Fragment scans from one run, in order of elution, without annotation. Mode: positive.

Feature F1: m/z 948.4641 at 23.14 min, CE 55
mz	Relative intensity
581.8606	999
773.0576	865
439.8604	803
66.0069	663
139.8652	650

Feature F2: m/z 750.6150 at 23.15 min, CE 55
mz	Relative intensity
547.9976	999
710.7551	963
109.0001	907
210.8981	867
236.2654	842
60.9561	762
62.0032	719

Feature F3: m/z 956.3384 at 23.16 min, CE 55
mz	Relative intensity
257.9894	999
539.3523	996
356.4342	986
775.8943	954

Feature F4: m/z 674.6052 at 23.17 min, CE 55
mz	Relative intensity
364.0796	999
148.1539	984
341.7151	956
447.1498	941

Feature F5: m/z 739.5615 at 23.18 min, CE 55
mz	Relative intensity
553.8228	999
640.8615	785
69.9709	747
150.0394	743
67.9599	700
104.9674	686
53.0225	651

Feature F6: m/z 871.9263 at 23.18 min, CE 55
mz	Relative intensity
772.2598	999
271.7119	955
118.0097	948
91.9852	899
92.9674	882
847.5543	871
488.2690	863

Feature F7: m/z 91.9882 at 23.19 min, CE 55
mz	Relative intensity
70.8626	999
52.7323	985
74.7349	951
83.0701	937
54.2702	885
54.3422	868
51.1355	844
53.4264	781

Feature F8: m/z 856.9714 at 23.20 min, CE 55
mz	Relative intensity
715.1727	999
89.3990	918
655.4178	900
85.4955	775
64.9593	731
62.6740	720
69.2612	690
60.4780	689
84.3270	665

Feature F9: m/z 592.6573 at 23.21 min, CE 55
mz	Relative intensity
577.7419	999
170.0125	866
175.1747	772
93.9425	754

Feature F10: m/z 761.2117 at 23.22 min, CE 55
mz	Relative intensity
134.0197	999
93.9969	968
157.1057	927
73.9567	784
58.0583	720

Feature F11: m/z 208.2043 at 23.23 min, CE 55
mz	Relative intensity
149.1848	999
66.1015	834

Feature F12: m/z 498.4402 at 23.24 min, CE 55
mz	Relative intensity
308.1598	999
333.6869	965
370.0967	959
123.1447	955

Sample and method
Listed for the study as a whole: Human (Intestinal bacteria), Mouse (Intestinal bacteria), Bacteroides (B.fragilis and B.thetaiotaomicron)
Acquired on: Thermo Q-Exactive HF
Time: 24 h
Treatment: 13C-labelled inulin tracer
Method: Fmoc-derivatization-LC-HRMS
Material: microbial cells
Sample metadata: sample source: mouse feces
Study: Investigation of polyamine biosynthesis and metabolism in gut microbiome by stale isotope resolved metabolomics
